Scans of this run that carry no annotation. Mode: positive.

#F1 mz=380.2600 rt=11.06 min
#mz	I
210.050	100
280.202	68
167.009	50
279.181	48
209.078	17
138.981	13
181.034	8
121.023	5

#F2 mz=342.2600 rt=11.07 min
#mz	I
283.266	100
181.152	27
163.156	18

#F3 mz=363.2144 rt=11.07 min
#mz	I
327.316	100
309.309	60
345.311	56
267.263	28
297.286	22
291.244	17
281.288	16
269.256	15
121.112	10
241.214	8
251.258	7
279.334	7
315.325	7
249.248	6
223.259	6
299.329	5
239.246	5
225.242	5

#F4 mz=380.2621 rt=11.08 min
#mz	I
210.065	100
280.203	28
167.057	22
209.124	20
279.222	18
181.052	10
139.018	7
153.010	5

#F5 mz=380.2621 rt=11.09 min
#mz	I
210.082	100
209.109	23
280.227	14
167.039	14
279.249	11
181.070	10
139.001	6
153.046	5

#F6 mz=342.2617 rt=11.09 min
#mz	I
283.220	100
181.121	20
163.128	12

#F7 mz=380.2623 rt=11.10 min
#mz	I
210.085	100
209.127	22
181.063	10
167.053	9
280.226	8
153.053	5
139.031	5
279.230	5

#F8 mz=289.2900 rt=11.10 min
#mz	I
106.133	100
88.118	27
107.097	9

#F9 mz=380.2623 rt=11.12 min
#mz	I
210.076	100
209.097	22
181.032	10
167.034	8
153.040	6
280.209	5
139.041	5

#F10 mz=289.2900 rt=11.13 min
#mz	I
106.126	100
88.107	28
107.122	10

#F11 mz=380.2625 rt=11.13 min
#mz	I
210.095	100
209.094	21
181.054	11
167.025	8
153.003	5
139.012	4
280.222	4

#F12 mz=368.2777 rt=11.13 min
#mz	I
189.143	100
207.174	37
133.114	17
309.265	16
147.131	12
123.134	12
157.022	10
119.098	8
163.125	7
161.124	6
144.104	5

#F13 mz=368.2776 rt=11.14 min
#mz	I
189.136	100
207.159	43
309.269	17
133.077	15
147.105	12
123.105	12
157.024	11
119.095	8
163.145	7
161.126	5
109.101	5
165.155	5
121.102	5
137.157	4

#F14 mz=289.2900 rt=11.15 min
#mz	I
106.117	100
88.122	29
107.104	9

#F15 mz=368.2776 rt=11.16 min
#mz	I
189.146	100
207.170	40
309.302	19
133.101	15
123.131	12
147.109	12
157.037	9
119.057	7
109.103	6
163.140	6
144.090	6
165.183	5

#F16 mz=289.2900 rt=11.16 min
#mz	I
107.143	100
257.155	7
243.306	5
273.245	5

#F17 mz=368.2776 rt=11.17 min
#mz	I
189.172	100
207.174	39
309.314	18
133.104	15
147.137	12
123.138	11
157.033	11
163.156	7
165.156	6
119.132	6
161.164	6
144.113	4

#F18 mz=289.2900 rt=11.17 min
#mz	I
107.114	100
89.122	76
103.138	37
256.971	12
272.197	9
253.294	7
243.202	7
286.313	7
274.728	5
232.265	5
261.196	4

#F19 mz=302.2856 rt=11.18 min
#mz	I
201.177	100
285.222	92
132.131	41
202.169	34
183.160	21
246.287	17
104.126	14
173.191	14
228.252	9
207.201	6
155.148	5
240.304	5
220.217	4

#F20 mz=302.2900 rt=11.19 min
#mz	I
201.178	100
285.259	92
132.140	39
202.179	35
183.170	19
246.280	16
104.116	12
173.168	12
228.251	8
131.147	5
207.176	5
155.174	4

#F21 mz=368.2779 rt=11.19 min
#mz	I
189.137	100
207.138	43
309.276	20
133.100	17
157.028	12
147.128	11
123.129	10
165.140	9
163.117	7
161.115	6
119.098	6
109.111	5
144.078	5
151.087	5
121.132	4

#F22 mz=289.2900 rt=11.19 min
#mz	I
107.139	100
89.097	47
215.257	27
257.171	21
235.088	8
246.257	6
213.227	6
261.255	6
224.741	6
239.130	6
119.154	5

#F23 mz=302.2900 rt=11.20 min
#mz	I
201.167	100
285.237	72
202.162	38
132.113	38
183.163	21
246.287	19
104.109	13
173.146	12
228.247	9
131.109	5
207.162	5
155.169	4
220.245	4

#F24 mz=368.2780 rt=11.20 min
#mz	I
189.165	100
207.150	52
309.266	31
165.156	18
133.136	16
147.128	13
157.110	12
123.136	10
109.136	9
161.172	7
163.154	6
144.122	6
151.131	5
137.143	5
351.259	5
350.261	4

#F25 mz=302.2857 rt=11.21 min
#mz	I
201.155	100
132.123	55
202.149	41
285.247	39
183.148	23
246.258	19
104.093	18
173.122	13
228.230	10
131.087	9
158.172	8
103.082	6
155.114	5
219.174	4
176.148	4
220.137	4
150.088	4
141.115	4

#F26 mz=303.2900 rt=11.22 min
#mz	I
201.171	100
132.123	84
202.146	59
104.121	30
131.171	20
183.133	20
246.278	16
173.169	13
158.176	13
103.142	10
133.127	9
176.148	8
203.136	8
228.239	8
150.133	7
184.158	6
155.136	5
159.145	5
220.186	5
141.139	4

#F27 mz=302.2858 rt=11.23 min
#mz	I
201.144	100
132.112	73
202.142	44
104.092	24
183.174	22
131.121	19
285.252	19
246.269	16
173.123	14
158.159	11
103.108	10
228.190	9
176.158	8
150.090	6
155.146	5
141.138	4

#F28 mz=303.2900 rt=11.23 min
#mz	I
132.124	100
201.160	89
202.131	51
131.175	28
183.132	21
158.164	17
246.232	15
173.127	13
176.147	11
228.229	9
133.097	9
150.111	8
203.123	5
155.140	5
159.135	5
184.161	5
141.128	4
220.175	4

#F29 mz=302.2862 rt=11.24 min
#mz	I
201.176	100
132.085	95
202.126	42
104.084	32
131.128	26
183.142	20
246.249	16
158.127	13
103.098	13
173.118	12
285.248	11
176.145	11
150.062	9
155.126	5
220.198	4

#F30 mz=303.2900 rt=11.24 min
#mz	I
132.120	100
201.160	59
202.139	41
104.143	36
131.149	27
158.158	16
183.172	15
176.139	12
133.120	12
246.274	10
173.153	9
150.115	8
203.138	6
228.214	5
159.149	5
184.126	4

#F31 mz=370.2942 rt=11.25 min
#mz	I
311.299	100
209.210	43
191.182	39
135.162	10
255.183	9
121.140	7
157.070	7
241.170	7
227.191	6

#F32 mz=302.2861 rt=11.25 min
#mz	I
132.123	100
201.173	88
202.168	38
104.077	34
131.130	30
183.119	19
158.146	16
246.280	15
103.078	13
176.165	12
173.150	12
150.101	8
228.246	8
285.267	6
155.154	5
220.197	4

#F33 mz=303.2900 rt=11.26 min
#mz	I
132.144	100
201.183	56
202.163	38
158.162	17
183.176	13
176.181	13
133.125	10
246.289	9
150.116	8
173.155	8
228.243	6
159.119	4
203.129	4

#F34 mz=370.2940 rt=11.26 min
#mz	I
311.342	100
209.218	40
191.222	36
135.178	8
255.235	8
157.112	6
227.232	6
241.222	6

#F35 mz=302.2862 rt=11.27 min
#mz	I
132.098	100
201.111	77
104.089	36
202.123	35
131.112	30
158.144	18
183.142	17
103.100	14
246.253	14
176.149	12
173.084	8
150.078	8
228.195	8
90.076	4

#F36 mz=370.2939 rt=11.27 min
#mz	I
311.317	100
209.207	38
191.187	38
135.156	9
255.250	8
157.098	7
227.207	6
241.203	5

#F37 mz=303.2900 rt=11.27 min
#mz	I
132.126	100
201.131	47
104.131	35
202.150	31
131.155	27
158.158	16
176.144	12
183.159	10
133.091	10
246.312	9
150.098	8
173.154	6
228.223	4
159.145	4

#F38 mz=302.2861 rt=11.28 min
#mz	I
132.096	100
201.176	66
104.098	33
202.168	30
131.101	27
158.134	18
246.280	15
183.132	13
176.159	12
103.122	12
173.105	9
150.119	9

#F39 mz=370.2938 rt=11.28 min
#mz	I
311.335	100
209.208	34
191.198	31
135.146	6
157.065	6
255.232	6
241.211	6
227.214	6
121.147	5

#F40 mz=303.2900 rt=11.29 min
#mz	I
132.110	100
201.136	42
104.142	36
202.128	31
131.113	26
158.151	16
103.138	14
176.127	13
133.091	12
183.134	9
150.099	8
246.252	8
173.123	6
284.322	5
203.118	5
228.211	4
170.200	4

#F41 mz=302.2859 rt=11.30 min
#mz	I
132.078	100
201.130	69
104.095	35
202.135	35
131.112	26
158.146	18
183.127	15
103.095	14
246.248	14
176.123	12
173.110	9
150.103	9
228.240	7
258.298	4

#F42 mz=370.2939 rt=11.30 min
#mz	I
311.307	100
209.191	33
191.192	27
255.207	7
121.165	5
227.206	5
241.182	5
157.041	4

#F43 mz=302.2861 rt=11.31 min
#mz	I
132.120	100
201.137	80
202.147	40
104.110	36
131.143	24
183.166	19
158.160	17
246.258	14
103.116	12
176.173	12
150.114	10
173.129	9
228.221	9
214.203	7
170.222	5
155.153	4

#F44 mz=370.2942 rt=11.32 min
#mz	I
311.352	100
209.222	32
191.219	23
135.131	6
227.217	4
241.200	4
121.142	4
255.260	4

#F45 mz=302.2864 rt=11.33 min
#mz	I
201.175	100
132.131	93
202.148	44
104.106	33
131.122	21
183.170	21
246.278	16
158.169	15
103.095	14
214.234	12
173.138	12
176.155	11
228.261	9
284.334	8
150.119	7
220.203	5
155.100	5
285.205	5
258.287	4

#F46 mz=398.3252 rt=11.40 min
#mz	I
339.374	100
237.284	40
219.276	30
269.257	22
283.275	22
255.231	21
241.197	11
157.104	9
380.404	9
297.289	9
149.172	9
163.213	8
227.177	7
167.184	6
135.173	5
366.359	5
153.163	5
181.195	4

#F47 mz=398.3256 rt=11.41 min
#mz	I
339.319	100
237.245	39
219.229	28
255.242	19
269.205	19
283.241	18
241.189	12
380.443	11
157.047	8
297.307	7
149.144	7
227.153	6
163.145	6
366.339	5
135.126	5
153.136	5
181.155	5

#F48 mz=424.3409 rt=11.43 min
#mz	I
245.243	100
263.262	60
175.150	40
161.152	33
179.157	30
189.130	30
147.154	27
165.136	25
269.176	24
365.327	23
283.232	22
163.141	21
193.119	20
149.141	19
255.150	19
157.025	19
133.131	18
144.095	16
295.240	16
281.286	14
241.191	14
203.112	14

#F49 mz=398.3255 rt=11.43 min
#mz	I
339.360	100
237.257	35
219.256	25
380.435	21
255.230	18
269.268	16
283.276	15
366.286	9
241.196	9
157.084	9
297.313	5
149.157	5
163.209	5
227.187	5
355.129	4

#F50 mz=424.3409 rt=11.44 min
#mz	I
263.277	100
189.188	50
179.199	50
175.147	50
161.168	49
147.166	42
269.274	40
365.363	39
165.150	36
283.253	34
295.305	29
157.053	29
133.105	29
255.231	29
281.265	27
149.127	26
309.320	26
193.144	25
151.158	23
207.194	23
144.126	21
181.181	20

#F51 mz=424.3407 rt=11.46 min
#mz	I
245.295	100
263.315	65
365.380	38
175.168	37
179.194	27
189.143	27
161.158	26
269.276	24
165.174	22
147.120	21
255.216	20
283.250	19
149.177	18
133.117	17
157.057	17
295.223	17
163.143	16
207.189	15
193.223	14
309.343	13
144.120	13
241.215	13

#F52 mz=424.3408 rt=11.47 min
#mz	I
245.258	100
263.302	86
365.359	79
175.144	35
189.142	30
161.131	28
147.096	25
179.095	24
165.101	22
283.212	20
269.292	20
193.096	18
149.139	18
133.092	17
157.027	17
163.162	17
281.237	17
144.074	16
255.188	16
295.314	16
309.282	15
241.158	14

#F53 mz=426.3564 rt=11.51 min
#mz	I
367.372	100
283.301	45
247.297	37
311.310	35
297.311	35
269.247	33
255.227	28
241.215	17
157.083	14
325.343	11
227.190	11
149.167	10
181.194	10
177.196	10
163.161	10
195.151	10
167.175	9
191.172	8
135.121	7
209.221	7
144.181	6
153.133	6

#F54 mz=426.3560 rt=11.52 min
#mz	I
367.414	100
283.271	38
247.311	36
297.312	31
311.358	29
269.241	28
255.233	27
241.210	17
227.178	11
157.074	11
325.359	10
163.168	9
149.193	8
195.175	8
181.191	8
167.167	7
177.194	7
191.195	6
209.246	5
213.194	4

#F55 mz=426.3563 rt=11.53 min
#mz	I
367.409	100
283.285	42
247.313	36
297.289	33
269.298	31
311.366	29
255.234	27
241.204	17
157.044	12
227.198	11
325.337	10
149.181	8
177.218	8
163.158	8
181.162	8
167.190	8
195.195	8
209.201	7
191.188	6
135.147	6
213.235	5
139.129	5

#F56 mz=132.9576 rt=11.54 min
#mz	I
101.057	100
89.004	98
105.110	33
91.096	7
88.123	6

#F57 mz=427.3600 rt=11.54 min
#mz	I
367.380	100
283.271	37
297.335	31
368.398	30
269.242	29
255.231	27
311.342	27
241.197	19
157.097	14
227.189	11
325.339	10
248.313	9
181.200	8
284.288	8
177.189	8
298.329	8
163.166	8
167.187	7
149.180	7
135.173	7
153.134	6
195.152	6

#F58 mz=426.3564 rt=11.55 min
#mz	I
367.363	100
265.317	51
283.253	39
297.263	33
311.299	31
269.302	29
247.308	28
255.207	24
241.170	16
157.031	11
325.330	10
227.161	10
149.133	9
181.152	9
195.146	7
167.127	7
135.170	7
209.190	6
191.176	6
153.112	5
213.161	5
144.106	4

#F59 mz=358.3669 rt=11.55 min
#mz	I
106.133	100
312.340	48
326.198	24
348.737	22
315.302	21
299.190	21
327.183	20
313.269	17
281.292	16
330.315	11
297.268	10
209.101	10
343.247	8
290.273	7
193.189	7
329.291	6
243.215	6
328.290	5
263.291	5
247.179	5
344.211	5
195.235	5

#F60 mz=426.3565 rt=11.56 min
#mz	I
367.374	100
265.330	49
283.297	34
297.283	30
269.247	28
311.323	24
255.201	21
241.222	12
157.081	12
325.307	9
227.197	9
177.192	8
149.183	8
167.147	8
313.358	8
195.188	8
209.196	7
181.180	7
408.417	7
163.166	6
153.139	6
135.155	6

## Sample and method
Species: Homo sapiens
Mass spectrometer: LTQ Orbitrap Velos (Thermo Scientific)
Preparation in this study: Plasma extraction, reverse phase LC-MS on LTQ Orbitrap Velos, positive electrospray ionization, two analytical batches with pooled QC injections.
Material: maternal plasma
Dataset: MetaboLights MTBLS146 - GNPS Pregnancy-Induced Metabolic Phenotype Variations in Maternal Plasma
